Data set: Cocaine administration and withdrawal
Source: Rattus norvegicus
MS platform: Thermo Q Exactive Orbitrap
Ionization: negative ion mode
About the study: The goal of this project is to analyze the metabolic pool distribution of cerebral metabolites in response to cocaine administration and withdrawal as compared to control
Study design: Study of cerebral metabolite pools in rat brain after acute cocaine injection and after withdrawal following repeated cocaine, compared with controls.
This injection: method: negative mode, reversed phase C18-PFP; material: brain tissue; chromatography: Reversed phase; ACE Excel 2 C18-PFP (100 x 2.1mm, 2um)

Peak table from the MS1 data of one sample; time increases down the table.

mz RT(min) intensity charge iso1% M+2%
687.8 5.54 1.7e4 - - -
784.7 5.54 1.4e4 - - -
925.5 5.54 9.1e3 - - -
814.7 5.54 8.3e3 - - -
674.7 5.54 8.0e3 - - -
374.5 5.54 6.9e3 - - -
932.0 5.54 3.5e4 - - -
372.5 5.54 2.4e4 - - -
867.4 5.54 2.3e4 - - -
651.7 5.54 1.9e4 - - -
981.4 5.54 1.5e4 1 63 -
701.6 5.54 1.4e4 - - -
955.5 5.54 1.4e4 - - -
855.1 5.54 1.2e4 - - -
905.5 5.54 1.1e4 - - -
465.5 5.54 9.8e3 - - -
169.1 5.54 9.3e3 - - -
923.7 5.54 8.8e3 - - -
838.5 5.54 8.2e3 - - -
312.5 5.54 7.9e3 - - -
390.1 5.54 6.4e3 - - -
961.1 5.54 6.3e3 - - -
419.4 5.54 6.1e3 - - -
917.3 5.55 1.7e4 - - -
942.6 5.55 1.7e4 - - -
978.4 5.55 1.4e4 - - -
199.2 5.55 1.3e4 - - -
827.5 5.55 1.3e4 - - -
89.0 5.55 1.2e4 - - -
920.0 5.55 9.1e3 - - -
159.1 5.55 6.9e3 - - -
584.5 5.55 6.2e3 - - -
651.3 5.56 2.1e4 - - -
689.4 5.56 1.8e4 1 50 -
595.5 5.56 1.7e4 - - -
829.4 5.56 1.4e4 - - -
672.6 5.56 1.4e4 1 59 -
934.0 5.56 1.1e4 1 89 -
939.8 5.56 1.1e4 - - -
578.8 5.56 6.2e3 - - -
394.5 5.56 1.9e4 - - -
433.4 5.56 1.5e4 - - -
439.4 5.56 1.1e4 - - -
666.7 5.56 9.9e3 - - -
842.4 5.56 6.7e3 - - -
684.3 5.56 6.7e3 - - -
498.8 5.56 6.0e3 - - -
394.0 5.57 3.1e4 - - -
958.3 5.57 3.1e4 - - -
903.6 5.57 2.1e4 - - -
855.6 5.57 1.5e4 - - -
395.3 5.57 1.5e4 - - -
301.2 5.57 1.4e4 - - -
966.9 5.57 9.8e3 - - -
522.0 5.57 6.4e3 - - -
485.3 5.57 6.2e3 - - -
215.2 5.57 5.7e3 - - -
404.5 5.58 2.7e4 - - -
915.2 5.58 2.4e4 - - -
944.0 5.58 2.4e4 - - -
953.5 5.58 2.3e4 - - -
978.9 5.58 2.2e4 - - -
761.5 5.58 2.2e4 - - -
837.4 5.58 2.2e4 1 57 -
924.2 5.58 2.0e4 - - -
891.1 5.58 1.9e4 - - -
964.4 5.58 1.9e4 - - -
870.6 5.58 1.9e4 - - -
577.8 5.58 1.8e4 - - -
981.1 5.58 1.7e4 - - -
574.1 5.58 1.6e4 - - -
986.2 5.58 1.4e4 - - -
722.7 5.58 1.4e4 - - -
401.0 5.58 1.4e4 - - -
451.5 5.58 1.3e4 - - -
434.5 5.58 1.2e4 - - -
550.6 5.58 1.2e4 - - -
165.1 5.58 1.0e4 - - -
430.3 5.58 1.0e4 - - -
653.6 5.58 9.9e3 - - -
327.3 5.58 9.7e3 - - -
386.4 5.58 9.6e3 - - -
991.9 5.58 8.9e3 - - -
326.3 5.58 8.7e3 - - -
961.5 5.58 8.7e3 - - -
119.0 5.58 7.7e3 - - -
976.2 5.58 7.7e3 - - -
579.7 5.58 7.5e3 - - -
983.2 5.58 7.1e3 - - -
839.5 5.58 7.0e3 - - -
415.2 5.58 3.2e4 - - -
665.7 5.58 2.7e4 - - -
431.2 5.58 2.5e4 - - -
810.7 5.58 2.5e4 - - -
979.3 5.58 1.9e4 - - -
519.4 5.58 1.8e4 - - -
946.0 5.58 1.6e4 - - -
303.3 5.58 1.3e4 - - -
397.3 5.58 1.3e4 - - -
880.2 5.58 1.2e4 - - -
378.1 5.58 1.1e4 - - -
379.5 5.58 9.8e3 - - -
920.5 5.58 8.5e3 - - -
463.1 5.58 7.1e3 - - -
380.1 5.58 6.6e3 - - -
437.3 5.58 6.6e3 - - -
416.4 5.59 3.3e4 - - -
932.6 5.59 3.3e4 - - -
851.4 5.59 3.2e4 - - -
664.7 5.59 3.2e4 - - -
354.5 5.59 2.8e4 - - -
821.4 5.59 2.7e4 - - -
362.5 5.59 2.7e4 - - -
121.0 5.59 2.4e4 - - -
869.4 5.59 2.1e4 - - -
115.0 5.59 2.0e4 - - -
955.0 5.59 2.0e4 - - -
927.6 5.59 1.8e4 - - -
709.4 5.59 1.6e4 - - -
93.1 5.59 1.4e4 - - -
304.3 5.59 1.4e4 - - -
418.4 5.59 1.3e4 - - -
806.6 5.59 1.3e4 - - -
774.6 5.59 1.3e4 - - -
466.4 5.59 1.3e4 - - -
342.7 5.59 1.2e4 - - -
804.0 5.59 8.8e3 - - -
801.7 5.59 7.9e3 - - -
703.5 5.59 7.8e3 - - -
705.7 5.59 5.7e3 - - -
353.4 5.59 3.4e4 - - -
924.6 5.59 2.0e4 - - -
604.4 5.59 1.7e4 - - -
213.1 5.59 1.7e4 - - -
699.7 5.59 1.6e4 - - -
700.8 5.59 1.5e4 - - -
784.7 5.59 1.4e4 - - -
883.1 5.59 1.4e4 - - -
865.0 5.59 1.3e4 - - -
423.4 5.59 1.2e4 - - -
922.3 5.59 1.2e4 - - -
938.9 5.59 1.2e4 - - -
183.1 5.59 1.1e4 - - -
469.4 5.59 1.1e4 - - -
963.2 5.59 1.1e4 - - -
611.4 5.59 1.0e4 - - -
576.8 5.59 7.7e3 - - -
670.7 5.59 6.7e3 - - -
632.7 5.60 3.5e4 - - -
809.6 5.60 3.4e4 - - -
730.3 5.60 3.1e4 - - -
913.1 5.60 3.0e4 - - -
667.4 5.60 2.1e4 - - -
652.4 5.60 1.7e4 - - -
689.9 5.60 1.7e4 - - -
824.2 5.60 1.6e4 - - -
677.3 5.60 1.5e4 1 55 -
604.8 5.60 1.4e4 - - -
323.5 5.60 1.3e4 - - -
391.4 5.60 1.2e4 - - -
405.7 5.60 1.1e4 - - -
526.5 5.60 1.0e4 - - -
534.6 5.60 9.7e3 - - -
757.8 5.60 8.0e3 - - -
930.6 5.61 3.7e4 - - -
615.2 5.61 3.6e4 - - -
822.5 5.61 2.6e4 - - -
628.7 5.61 2.5e4 - - -
687.3 5.61 1.8e4 - - -
171.2 5.61 1.7e4 - - -
856.7 5.61 1.5e4 - - -
879.3 5.61 1.4e4 - - -
589.6 5.61 1.4e4 - - -
933.8 5.61 1.4e4 - - -
775.7 5.61 1.2e4 - - -
323.2 5.61 1.1e4 - - -
383.2 5.61 1.1e4 - - -
465.5 5.61 1.1e4 - - -
553.6 5.61 1.0e4 - - -
521.5 5.61 8.1e3 - - -
506.6 5.61 8.0e3 - - -
136.9 5.61 7.7e3 - - -
271.4 5.61 6.5e3 - - -
173.0 5.62 2.7e4 - - -
728.6 5.62 2.7e4 - - -
424.5 5.62 2.4e4 - - -
821.9 5.62 2.3e4 1 64 -
952.0 5.62 1.7e4 - - -
687.6 5.62 1.6e4 - - -
706.3 5.62 1.6e4 - - -
481.4 5.62 1.5e4 1 29 -
411.3 5.62 1.4e4 - - -
225.2 5.62 1.3e4 - - -
984.1 5.62 1.2e4 - - -
597.4 5.62 8.9e3 - - -
623.8 5.62 8.8e3 - - -
223.3 5.62 8.7e3 - - -
541.7 5.62 7.0e3 - - -
550.1 5.62 6.8e3 - - -
491.3 5.62 6.4e3 - - -
